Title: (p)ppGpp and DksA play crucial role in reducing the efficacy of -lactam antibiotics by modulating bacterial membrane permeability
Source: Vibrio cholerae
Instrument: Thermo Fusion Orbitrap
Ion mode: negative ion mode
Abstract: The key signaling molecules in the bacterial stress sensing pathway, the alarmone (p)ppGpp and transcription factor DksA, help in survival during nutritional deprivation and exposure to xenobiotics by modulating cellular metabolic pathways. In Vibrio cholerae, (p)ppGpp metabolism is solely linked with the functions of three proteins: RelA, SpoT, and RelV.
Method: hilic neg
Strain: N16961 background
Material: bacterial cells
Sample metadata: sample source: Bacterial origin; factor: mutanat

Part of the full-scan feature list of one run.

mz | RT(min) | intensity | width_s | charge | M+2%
198.808 | 5.64 | 9.9e3 | 37 | - | -
554.631 | 5.64 | 9.5e3 | 7 | - | -
256.156 | 5.64 | 6.8e3 | 11 | - | -
372.690 | 5.64 | 6.1e3 | 53 | - | -
230.924 | 5.64 | 6.1e3 | 28 | - | -
468.838 | 5.64 | 5.5e3 | 7 | - | -
232.976 | 5.67 | 2.4e4 | 73 | - | -
404.768 | 5.67 | 1.2e4 | 9 | - | -
316.859 | 5.67 | 9.3e3 | 11 | - | -
388.794 | 5.67 | 8.5e3 | 9 | - | -
298.757 | 5.67 | 7.7e3 | 41 | - | -
252.989 | 5.67 | 7.0e3 | 14 | - | -
482.695 | 5.67 | 6.8e3 | 9 | - | -
264.843 | 5.67 | 6.6e3 | 23 | - | -
464.724 | 5.67 | 6.3e3 | 7 | - | -
408.763 | 5.67 | 6.2e3 | 11 | - | -
271.927 | 5.67 | 5.9e3 | 7 | - | -
176.981 | 5.67 | 5.6e3 | 35 | - | -
113.061 | 5.67 | 5.5e3 | 41 | - | -
182.970 | 5.70 | 3.7e4 | 11 | - | -
330.836 | 5.70 | 2.8e4 | 12 | - | -
85.029 | 5.70 | 2.2e4 | 51 | - | -
332.833 | 5.70 | 2.2e4 | 11 | - | -
218.947 | 5.70 | 1.6e4 | 12 | - | -
240.929 | 5.70 | 1.6e4 | 11 | - | -
406.765 | 5.70 | 1.5e4 | 11 | - | -
236.971 | 5.70 | 1.4e4 | 59 | - | -
280.947 | 5.70 | 1.3e4 | 11 | - | -
143.978 | 5.70 | 1.2e4 | 62 | - | -
532.263 | 5.70 | 1.2e4 | 14 | - | -
202.026 | 5.70 | 9.8e3 | 48 | - | -
366.948 | 5.70 | 9.6e3 | 7 | - | -
404.904 | 5.70 | 9.0e3 | 7 | - | -
480.624 | 5.70 | 7.5e3 | 18 | - | -
540.654 | 5.70 | 7.1e3 | 9 | - | -
220.996 | 5.70 | 6.9e3 | 37 | - | -
242.926 | 5.70 | 6.2e3 | 11 | - | -
112.999 | 5.70 | 5.7e3 | 35 | - | -
538.657 | 5.70 | 5.1e3 | 9 | - | -
170.045 | 5.70 | 4.8e3 | 21 | - | -
188.056 | 5.73 | 2.4e4 | 7 | - | -
258.900 | 5.73 | 2.3e4 | 12 | - | -
258.919 | 5.73 | 1.4e4 | 9 | - | -
314.862 | 5.73 | 1.3e4 | 11 | - | -
244.083 | 5.73 | 1.3e4 | 7 | - | -
344.791 | 5.73 | 9.6e3 | 25 | - | -
229.953 | 5.73 | 9.0e3 | 18 | - | -
390.791 | 5.73 | 8.9e3 | 11 | - | -
328.992 | 5.73 | 8.6e3 | 7 | - | -
173.093 | 5.73 | 8.1e3 | 9 | - | -
166.996 | 5.73 | 7.4e3 | 11 | - | -
332.851 | 5.73 | 6.2e3 | 7 | - | -
130.957 | 5.73 | 5.8e3 | 16 | - | -
119.025 | 5.73 | 5.3e3 | 25 | - | -
412.708 | 5.73 | 5.2e3 | 19 | - | -
453.600 | 5.76 | 1.6e4 | 12 | - | -
154.999 | 5.76 | 1.2e4 | 14 | - | -
296.919 | 5.76 | 6.9e3 | 23 | - | -
352.064 | 5.76 | 6.8e3 | 12 | - | -
338.929 | 5.76 | 6.7e3 | 25 | - | -
173.082 | 5.76 | 6.3e3 | 73 | - | -
394.896 | 5.76 | 5.8e3 | 14 | - | -
398.674 | 5.76 | 5.1e3 | 16 | - | -
370.851 | 5.76 | 4.8e3 | 14 | - | -
470.609 | 5.76 | 4.8e3 | 25 | - | -
116.972 | 5.79 | 4.6e4 | 28 | - | -
261.055 | 5.79 | 2.7e4 | 9 | - | -
144.973 | 5.79 | 2.7e4 | 64 | - | -
141.056 | 5.79 | 1.6e4 | 9 | - | -
185.046 | 5.79 | 1.6e4 | 9 | - | -
314.731 | 5.79 | 1.4e4 | 55 | - | -
275.054 | 5.79 | 1.2e4 | 11 | - | -
420.251 | 5.79 | 1.2e4 | 66 | - | -
240.798 | 5.79 | 1.1e4 | 32 | - | -
97.066 | 5.79 | 1.0e4 | 9 | - | -
238.801 | 5.79 | 9.4e3 | 27 | - | -
185.082 | 5.79 | 9.2e3 | 37 | - | -
312.734 | 5.79 | 9.2e3 | 53 | - | -
396.677 | 5.79 | 7.4e3 | 21 | - | -
320.747 | 5.79 | 7.3e3 | 32 | - | -
162.940 | 5.79 | 6.9e3 | 27 | - | -
454.635 | 5.79 | 5.9e3 | 14 | - | -
418.724 | 5.79 | 5.5e3 | 16 | - | -
352.945 | 5.79 | 5.3e3 | 21 | - | -
155.071 | 5.79 | 5.1e3 | 39 | - | -
192.088 | 5.82 | 4.1e4 | 16 | - | -
94.925 | 5.82 | 3.7e4 | 12 | - | -
134.943 | 5.82 | 3.1e4 | 34 | - | -
165.040 | 5.82 | 2.1e4 | 27 | - | -
134.926 | 5.82 | 1.0e4 | 19 | - | -
262.846 | 5.82 | 8.5e3 | 28 | - | -
338.775 | 5.82 | 7.9e3 | 43 | - | -
178.843 | 5.82 | 7.5e3 | 23 | - | -
328.817 | 5.82 | 6.9e3 | 16 | - | -
159.103 | 5.82 | 6.4e3 | 183 | - | -
328.901 | 5.82 | 6.3e3 | 28 | - | -
151.040 | 5.82 | 6.0e3 | 68 | - | -
494.654 | 5.82 | 5.9e3 | 11 | - | -
518.698 | 5.82 | 5.7e3 | 11 | - | -
238.065 | 5.82 | 5.7e3 | 18 | - | -
320.804 | 5.82 | 5.6e3 | 18 | - | -
420.721 | 5.82 | 5.5e3 | 28 | - | -
368.893 | 5.82 | 5.1e3 | 21 | - | -
188.936 | 5.85 | 2.7e4 | 7 | - | -
118.969 | 5.85 | 1.6e4 | 32 | - | -
270.859 | 5.85 | 1.6e4 | 19 | - | -
331.011 | 5.85 | 9.9e3 | 9 | - | -
143.915 | 5.85 | 9.0e3 | 59 | - | -
314.980 | 5.85 | 8.9e3 | 35 | - | -
322.744 | 5.85 | 8.5e3 | 21 | - | -
227.033 | 5.85 | 8.1e3 | 46 | - | -
224.166 | 5.85 | 8.1e3 | 21 | - | -
368.966 | 5.85 | 7.9e3 | 14 | - | -
159.992 | 5.85 | 7.7e3 | 16 | - | -
226.892 | 5.85 | 6.0e3 | 7 | - | -
322.801 | 5.85 | 5.2e3 | 19 | - | -
439.585 | 5.88 | 2.9e4 | 9 | 2 | -
417.572 | 5.88 | 1.7e4 | 11 | - | -
254.968 | 5.88 | 1.3e4 | 30 | - | -
248.812 | 5.88 | 7.3e3 | 28 | - | -
213.150 | 5.88 | 6.7e3 | 64 | - | -
278.929 | 5.88 | 6.3e3 | 12 | - | -
238.994 | 5.88 | 6.1e3 | 28 | - | -
159.965 | 5.88 | 5.7e3 | 19 | - | -
344.849 | 5.88 | 5.6e3 | 23 | - | -
222.827 | 5.88 | 5.4e3 | 18 | - | -
197.155 | 5.88 | 5.2e3 | 25 | - | -
291.028 | 5.88 | 5.1e3 | 14 | - | -
230.840 | 5.88 | 5.0e3 | 14 | - | -
143.021 | 5.88 | 5.0e3 | 9 | - | -
127.015 | 5.88 | 4.7e3 | 34 | - | -
205.083 | 5.91 | 4.4e4 | 7 | - | -
784.151 | 5.91 | 2.7e4 | 7 | - | -
188.056 | 5.91 | 2.0e4 | 9 | - | -
295.034 | 5.91 | 1.3e4 | 9 | - | -
294.903 | 5.91 | 1.2e4 | 16 | - | -
310.934 | 5.91 | 1.1e4 | 16 | - | -
130.051 | 5.91 | 9.4e3 | 32 | - | -
346.789 | 5.91 | 8.6e3 | 19 | - | -
272.856 | 5.91 | 7.8e3 | 12 | - | -
239.067 | 5.91 | 7.6e3 | 11 | - | -
370.833 | 5.91 | 7.3e3 | 11 | - | -
540.054 | 5.91 | 7.1e3 | 9 | - | -
384.867 | 5.91 | 6.1e3 | 18 | - | -
442.768 | 5.91 | 5.7e3 | 14 | - | -
304.773 | 5.91 | 5.1e3 | 18 | - | -
183.103 | 5.91 | 5.0e3 | 23 | - | -
404.058 | 5.94 | 5.0e4 | 9 | - | -
98.967 | 5.94 | 4.6e4 | 57 | - | -
189.088 | 5.94 | 2.3e4 | 11 | - | -
195.051 | 5.94 | 1.9e4 | 32 | - | -
808.119 | 5.94 | 1.6e4 | 9 | - | -
103.040 | 5.94 | 1.3e4 | 23 | - | -
156.030 | 5.94 | 1.3e4 | 14 | - | -
155.046 | 5.94 | 1.2e4 | 18 | - | -
590.080 | 5.94 | 1.2e4 | 9 | - | -
846.075 | 5.94 | 1.2e4 | 7 | - | -
368.836 | 5.94 | 1.1e4 | 18 | - | -
346.162 | 5.94 | 1.1e4 | 12 | - | -
161.057 | 5.94 | 8.9e3 | 9 | - | -
254.885 | 5.94 | 7.6e3 | 16 | - | -
112.040 | 5.94 | 7.2e3 | 39 | - | -
277.087 | 5.94 | 6.8e3 | 9 | - | -
392.950 | 5.94 | 6.6e3 | 7 | - | -
362.820 | 5.94 | 6.5e3 | 18 | - | -
252.893 | 5.94 | 5.2e3 | 11 | - | -
418.561 | 5.94 | 5.2e3 | 7 | - | -
280.888 | 5.94 | 5.1e3 | 14 | - | -
169.087 | 5.94 | 4.7e3 | 41 | - | -
383.052 | 5.97 | 5.6e4 | 7 | - | -
354.994 | 5.97 | 3.6e4 | 12 | 1 | 63
425.569 | 5.97 | 3.1e4 | 9 | 2 | -
766.109 | 5.97 | 3.0e4 | 7 | - | -
316.152 | 5.97 | 1.6e4 | 12 | - | -
390.953 | 5.97 | 1.4e4 | 9 | - | -
244.903 | 5.97 | 1.3e4 | 5 | - | -
215.937 | 5.97 | 1.0e4 | 7 | - | -
123.028 | 5.97 | 6.3e3 | 35 | - | -
215.010 | 5.97 | 5.2e3 | 37 | - | -
203.056 | 5.97 | 4.9e3 | 11 | - | -
234.062 | 5.99 | 2.1e4 | 12 | - | -
229.035 | 5.99 | 2.0e4 | 11 | - | -
243.062 | 5.99 | 1.6e4 | 21 | - | -
288.073 | 5.99 | 8.4e3 | 7 | - | -
644.031 | 6.02 | 5.5e4 | 7 | - | -
554.020 | 6.02 | 5.2e4 | 7 | - | -
717.295 | 6.02 | 5.1e4 | 7 | - | -
781.030 | 6.02 | 5.0e4 | 5 | - | -
358.144 | 6.02 | 4.1e4 | 5 | - | -
390.993 | 6.02 | 2.7e4 | 7 | - | -
146.024 | 6.02 | 2.2e4 | 7 | - | -
404.988 | 6.02 | 2.1e4 | 7 | - | -
191.067 | 6.02 | 1.9e4 | 9 | - | -
72.993 | 6.02 | 1.8e4 | 12 | - | -
247.046 | 6.02 | 1.6e4 | 9 | - | -
580.047 | 6.02 | 1.6e4 | 7 | - | -
163.025 | 6.02 | 1.5e4 | 14 | - | -
576.002 | 6.02 | 1.2e4 | 7 | - | -
218.067 | 6.02 | 1.1e4 | 16 | - | -
589.997 | 6.02 | 1.0e4 | 7 | - | -
